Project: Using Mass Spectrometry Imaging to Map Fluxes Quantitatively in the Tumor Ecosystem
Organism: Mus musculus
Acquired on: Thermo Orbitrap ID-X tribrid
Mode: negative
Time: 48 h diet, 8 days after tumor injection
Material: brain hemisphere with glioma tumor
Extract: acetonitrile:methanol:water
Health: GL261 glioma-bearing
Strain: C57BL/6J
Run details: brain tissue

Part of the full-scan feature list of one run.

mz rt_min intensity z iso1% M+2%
302.533 7.03 3.8e4 2 20 -
101.024 7.03 3.2e4 1 3 -
347.039 7.06 2.2e5 1 6 1
96.969 7.09 8.3e5 - - -
78.958 7.12 2.9e5 1 1 5
140.012 7.12 1.9e5 1 2 1
292.923 7.16 2.2e5 - - -
237.989 7.16 4.2e4 - - -
96.970 7.19 1.5e6 1 0 1
426.022 7.22 4.4e5 1 5 1
196.895 7.22 7.6e4 - - -
523.999 7.22 2.7e4 1 15 -
133.012 7.31 4.9e5 1 4 9
254.913 7.31 3.1e4 - - -
179.053 7.31 2.7e4 1 21 13
133.014 7.34 3.8e6 1 5 1
133.013 7.37 3.6e5 1 5 12
179.056 7.37 3.6e5 1 5 1
115.004 7.37 2.1e5 1 3 -
277.033 7.37 8.6e4 1 5 -
321.063 7.37 8.4e4 1 8 -
174.947 7.37 5.2e4 - - -
163.025 7.37 5.0e4 1 5 -
259.022 7.37 4.1e4 1 7 -
116.928 7.40 2.9e4 - - -
78.959 7.44 5.9e5 - - -
445.053 7.47 8.5e4 1 8 2
194.906 7.47 3.9e4 - - -
94.981 7.50 3.2e5 - - -
76.970 7.50 8.2e4 - - -
103.040 7.53 2.1e5 - - -
116.928 7.53 4.5e4 - - -
89.024 7.56 1.0e5 - - -
93.001 7.56 2.9e4 - - -
94.981 7.60 3.2e5 - - -
91.022 7.60 1.4e5 1 3 -
172.958 7.60 3.5e4 - - -
194.906 7.63 4.7e4 - - -
221.060 7.63 3.8e4 1 7 5
94.980 7.63 3.5e4 - - -
565.047 7.66 3.2e5 1 13 3
103.039 7.69 4.2e4 - - -
103.040 7.73 2.3e5 - - -
362.044 7.73 3.1e4 1 27 -
362.050 7.76 5.3e5 1 10 1
149.008 7.76 1.4e5 1 4 -
384.033 7.76 3.0e4 1 10 -
149.007 7.82 6.0e4 1 8 -
154.947 7.82 2.8e4 - - -
149.009 7.85 5.9e5 1 4 -
118.999 7.85 9.0e4 1 4 -
402.995 7.89 4.7e4 1 8 -
94.980 7.89 3.6e4 - - -
259.023 7.92 1.2e5 1 5 1
275.089 7.92 3.7e4 1 9 -
88.988 7.95 3.6e4 - - -
505.988 7.98 3.0e5 1 8 2
184.985 7.98 3.7e4 - - -
174.957 7.98 3.6e4 - - -
94.981 8.02 3.3e5 - - -
103.040 8.02 2.5e5 - - -
91.022 8.02 1.6e5 - - -
89.024 8.02 1.1e5 1 3 17
76.970 8.02 8.0e4 - - -
116.928 8.02 4.5e4 - - -
93.001 8.05 3.1e4 - - -
154.947 8.05 2.8e4 - - -
96.960 8.08 8.9e4 - - -
303.083 8.12 2.8e5 1 10 1
285.073 8.12 1.0e5 1 8 -
88.988 8.15 3.1e5 1 2 1
173.009 8.15 6.1e4 1 6 1
262.953 8.15 3.1e4 - - -
88.988 8.18 2.9e5 1 2 1
611.145 8.18 3.5e4 1 23 8
96.960 8.21 2.5e5 - - -
94.981 8.21 2.5e5 - - -
156.945 8.21 2.0e5 1 3 -
89.024 8.21 1.0e5 - - -
282.953 8.24 2.8e4 - - -
96.960 8.28 8.7e5 - - -
174.956 8.28 8.6e5 1 0 1
78.959 8.28 4.4e5 - - -
94.981 8.28 1.6e5 - - -
156.944 8.28 6.5e4 1 9 12
98.956 8.28 4.1e4 - - -
194.925 8.28 3.2e4 1 12 26
272.924 8.31 1.6e5 1 1 2
191.019 8.37 4.9e4 1 23 -
264.943 8.37 3.6e4 - - -
156.946 8.40 1.1e6 1 1 1
174.954 8.40 1.2e5 1 12 13
174.957 8.44 1.5e6 1 1 1
78.959 8.44 8.1e5 - - -
350.920 8.44 4.1e5 - - -
191.019 8.44 2.1e5 1 5 -
526.885 8.44 6.2e4 1 4 2
86.975 8.44 5.0e4 - - -
103.040 8.47 1.7e5 - - -
196.939 8.47 3.5e4 - - -
156.946 8.50 9.3e5 1 1 1
442.017 8.50 3.0e4 1 11 -
78.959 8.53 5.9e5 - - -
103.040 8.53 1.9e5 - - -
91.022 8.53 1.3e5 1 3 -
111.009 8.53 5.9e4 1 4 -
191.020 8.56 1.1e6 1 7 1
76.970 8.56 4.9e4 - - -
78.958 8.66 1.0e5 - - -
156.946 8.69 7.9e5 - - -
103.040 8.69 1.9e5 - - -
94.981 8.69 1.7e5 - - -
207.015 8.69 6.2e4 1 6 -
526.886 8.69 4.6e4 1 4 -
116.928 8.69 3.4e4 - - -
274.882 8.73 6.7e4 1 10 -
196.939 8.73 3.7e4 - - -
78.959 8.76 5.0e5 - - -
156.946 8.79 7.7e5 - - -
221.030 8.79 6.5e4 1 5 -
177.004 8.79 5.3e4 1 4 -
94.980 8.79 2.9e4 - - -
338.989 8.82 1.1e5 1 4 1
133.014 8.82 4.4e4 1 3 -
78.959 8.89 4.5e5 - - -
196.939 8.92 3.8e4 - - -
78.959 8.99 4.8e5 - - -
103.040 8.99 2.0e5 - - -
94.981 8.99 2.0e5 - - -
462.068 8.99 5.0e4 1 11 3
230.530 8.99 4.6e4 - - -
264.952 9.02 5.8e4 1 3 -
86.975 9.02 3.0e4 - - -
156.944 9.08 9.8e4 - - -
579.026 9.08 4.1e4 1 16 4
579.029 9.11 2.8e4 1 24 7
94.981 9.14 1.8e5 - - -
76.970 9.14 4.7e4 - - -
196.939 9.14 4.4e4 - - -
116.928 9.17 5.0e4 - - -
103.040 9.21 2.1e5 - - -
103.040 9.27 2.1e5 - - -
89.024 9.27 9.5e4 - - -
93.001 9.27 2.8e4 - - -
78.959 9.30 4.2e5 - - -
196.939 9.30 5.1e4 - - -
94.980 9.37 3.1e4 - - -
103.040 9.40 2.3e5 - - -
76.970 9.43 4.8e4 - - -
78.959 9.50 3.5e5 - - -
78.959 9.56 3.9e5 - - -
91.022 9.66 1.5e5 - - -
194.906 9.69 3.4e4 - - -
174.954 9.72 7.4e4 - - -
320.062 9.85 4.3e4 1 12 -
89.024 9.92 9.1e4 - - -
156.946 9.98 5.8e5 - - -
78.959 10.02 3.4e5 - - -
103.040 10.02 2.3e5 - - -
94.981 10.02 1.9e5 - - -
91.022 10.02 1.6e5 - - -
76.970 10.02 4.6e4 - - -
156.946 10.15 5.9e5 - - -
191.020 10.15 2.9e4 - - -
78.958 10.25 7.1e4 - - -
156.946 10.31 5.6e5 - - -
78.959 10.38 3.1e5 - - -
78.959 10.44 3.3e5 - - -
174.957 10.47 8.2e5 - - -
156.946 10.47 5.8e5 - - -
93.001 10.51 3.1e4 - - -
191.020 10.57 2.9e4 - - -
174.957 10.61 7.8e5 1 1 1
78.959 10.64 3.1e5 - - -
76.970 10.64 4.1e4 - - -
103.040 10.67 2.4e5 - - -
94.981 10.70 1.9e5 - - -
78.959 10.74 3.1e5 - - -
103.040 10.74 2.3e5 - - -
91.022 10.74 1.7e5 1 2 -
94.981 10.77 1.9e5 - - -
76.970 10.77 4.3e4 - - -
78.959 10.80 2.8e5 - - -
78.958 10.80 4.5e4 - - -
93.001 10.83 3.5e4 - - -
156.946 10.90 5.4e5 - - -
89.024 10.90 9.8e4 1 3 -
234.924 10.90 9.5e4 - - -
103.040 10.93 2.5e5 - - -
91.022 11.06 1.7e5 1 2 -
94.981 11.13 1.7e5 - - -
93.001 11.19 3.6e4 - - -
103.040 11.23 2.6e5 - - -
91.022 11.23 1.7e5 - - -
372.902 11.23 3.6e4 - - -
174.957 11.26 7.5e5 - - -
78.959 11.26 3.1e5 - - -
94.981 11.26 1.8e5 - - -
76.970 11.49 4.2e4 - - -
174.957 11.52 7.6e5 1 1 -
103.040 11.55 2.3e5 - - -
78.959 11.59 2.7e5 - - -
94.981 11.69 1.8e5 - - -
78.958 11.69 4.3e4 - - -
103.040 11.88 2.5e5 - - -
94.981 11.95 1.8e5 - - -
156.946 11.98 4.7e5 - - -
78.959 11.98 2.7e5 - - -
91.022 11.98 1.8e5 1 3 1
76.970 12.05 4.2e4 - - -
94.981 12.08 1.8e5 - - -
174.957 12.11 6.9e5 - - -
196.939 12.11 6.3e4 - - -
103.040 12.14 2.6e5 - - -
91.022 12.14 1.9e5 - - -
94.981 12.14 1.8e5 - - -
116.928 12.18 7.5e4 - - -
93.001 12.18 4.0e4 - - -
89.024 12.21 9.5e4 1 3 2
174.957 12.28 6.6e5 - - -
103.040 12.28 2.4e5 - - -
78.959 12.34 2.7e5 - - -
91.022 12.37 1.7e5 1 2 -
93.001 12.44 3.9e4 - - -
156.946 12.47 4.7e5 1 1 -
94.981 12.47 1.8e5 - - -
89.024 12.47 9.3e4 1 3 -
103.040 12.51 2.6e5 1 4 -
91.022 12.51 1.8e5 - - -
116.928 12.51 3.3e4 - - -
156.946 12.64 4.5e5 - - -
156.946 12.77 5.5e5 - - -
174.957 12.80 7.9e5 1 1 -
91.022 12.80 1.8e5 1 2 -
89.024 12.86 8.7e4 - - -
116.928 13.02 6.2e4 - - -
100.985 13.06 9.9e4 - - -
93.001 13.06 3.6e4 - - -
188.938 13.06 3.6e4 - - -
76.970 13.06 3.3e4 - - -
144.975 13.09 9.9e4 - - -
100.986 13.12 2.8e5 - - -
184.968 13.12 2.7e4 - - -
91.021 13.12 2.7e4 - - -
188.939 13.15 2.1e5 - - -
162.960 13.15 1.7e5 - - -
196.939 13.15 1.4e5 - - -
122.967 13.19 2.4e5 - - -
166.955 13.19 4.4e4 - - -
228.928 13.22 3.8e4 - - -
166.957 13.25 6.0e5 1 2 1
188.939 13.25 4.9e5 1 2 1
228.932 13.25 4.8e5 1 2 1
162.960 13.25 4.0e5 1 1 1
122.967 13.25 3.2e5 1 1 1
144.975 13.25 2.8e5 1 2 1
334.896 13.25 2.5e5 1 2 1
294.903 13.25 2.4e5 1 2 1
400.868 13.25 1.9e5 1 2 1
268.924 13.25 1.9e5 1 2 1
94.981 13.25 1.6e5 - - -
91.022 13.25 1.6e5 - - -
196.938 13.25 1.5e5 - - -
164.978 13.25 8.2e4 1 3 -
184.968 13.25 6.4e4 1 2 -
258.913 13.25 4.8e4 - - -
76.970 13.25 4.4e4 - - -
272.922 13.25 4.2e4 1 4 -
150.962 13.25 4.0e4 - - -
347.886 13.25 3.9e4 1 7 -
440.860 13.25 3.6e4 1 5 -
367.882 13.25 3.2e4 1 5 -
204.971 13.25 2.9e4 - - -
122.966 13.28 3.6e4 1 8 6
96.988 13.28 3.3e4 - - -
99.006 13.28 3.0e4 - - -
84.991 13.28 2.8e4 - - -
166.955 13.31 7.0e4 1 18 10
144.974 13.31 3.6e4 1 17 9
174.956 13.41 2.5e5 - - -
91.022 13.41 1.6e5 - - -
94.981 13.41 1.6e5 - - -
182.931 13.41 3.5e4 - - -
103.040 13.44 2.2e5 - - -
156.946 13.44 2.0e5 - - -
78.959 13.44 1.5e5 - - -
116.959 13.44 8.3e4 - - -
244.906 13.44 3.9e4 - - -
204.913 13.47 5.9e4 - - -
160.949 13.50 3.5e5 - - -
182.931 13.50 9.1e4 1 2 5
220.887 13.50 4.8e4 1 2 16
76.970 13.50 3.9e4 - - -
138.941 13.50 3.3e4 - - -
94.981 13.54 1.8e5 1 11 -
72.970 13.54 5.8e4 - - -
198.905 13.54 5.0e4 1 4 21
162.947 13.54 3.0e4 - - -
174.957 13.57 3.2e5 - - -
156.946 13.57 2.2e5 - - -
116.960 13.60 4.4e5 1 1 8
212.913 13.60 1.1e5 - - -
116.959 13.64 4.5e5 1 1 7
236.861 13.64 1.3e5 1 2 18
198.905 13.64 8.4e4 1 2 13
72.970 13.64 7.5e4 - - -
78.959 13.70 1.8e5 - - -
91.022 13.70 1.8e5 - - -
93.001 13.70 4.1e4 - - -
89.024 13.73 8.6e4 - - -
174.957 13.77 4.1e5 - - -
91.022 13.77 1.8e5 - - -
156.946 13.97 4.0e5 - - -
103.040 13.97 2.5e5 - - -
78.959 14.00 2.2e5 - - -
174.957 14.10 6.2e5 1 1 1
94.981 14.10 1.6e5 - - -
196.939 14.10 6.6e4 - - -
89.024 14.14 9.3e4 - - -
91.022 14.20 1.7e5 - - -
93.001 14.20 3.9e4 - - -
91.022 14.30 1.7e5 - - -
156.946 14.37 4.4e5 - - -
103.040 14.37 2.8e5 - - -
94.981 14.37 1.6e5 - - -
350.920 14.37 8.8e4 - - -
216.925 14.37 3.9e4 - - -
78.959 14.40 2.2e5 - - -
89.024 14.40 9.4e4 - - -
234.936 14.40 3.0e4 - - -
91.022 14.43 1.9e5 1 2 3
78.959 14.50 2.0e5 - - -
91.022 14.53 1.8e5 1 2 -
196.939 14.53 5.9e4 1 1 -
94.993 14.53 2.7e4 - - -
93.001 14.57 4.1e4 - - -
103.039 14.63 4.7e4 - - -
156.944 14.67 5.5e4 - - -
91.022 14.70 1.7e5 1 2 -
78.959 14.74 1.9e5 - - -
103.040 14.77 2.6e5 - - -
91.022 14.77 2.0e5 1 2 3
94.981 14.80 1.6e5 - - -
78.959 14.87 1.5e5 - - -
91.021 14.87 3.2e4 - - -
78.959 14.93 2.1e5 - - -
76.970 14.93 3.3e4 - - -
174.957 15.07 5.8e5 - - -
156.946 15.07 4.0e5 - - -
103.040 15.07 2.9e5 - - -
89.024 15.07 9.8e4 - - -
94.993 15.07 3.1e4 - - -
91.022 15.10 1.9e5 - - -
156.944 15.20 5.6e4 - - -
89.024 15.27 9.2e4 - - -
76.970 15.27 3.3e4 - - -
103.040 15.30 2.9e5 - - -
91.022 15.30 2.1e5 1 2 -
94.981 15.40 1.7e5 - - -
194.906 15.50 3.2e4 - - -
89.024 15.53 9.4e4 - - -
76.970 15.53 3.4e4 - - -
174.957 15.56 5.5e5 - - -
156.946 15.56 3.9e5 - - -
103.040 15.73 2.9e5 - - -
78.959 15.73 1.9e5 - - -
174.957 15.79 5.2e5 - - -
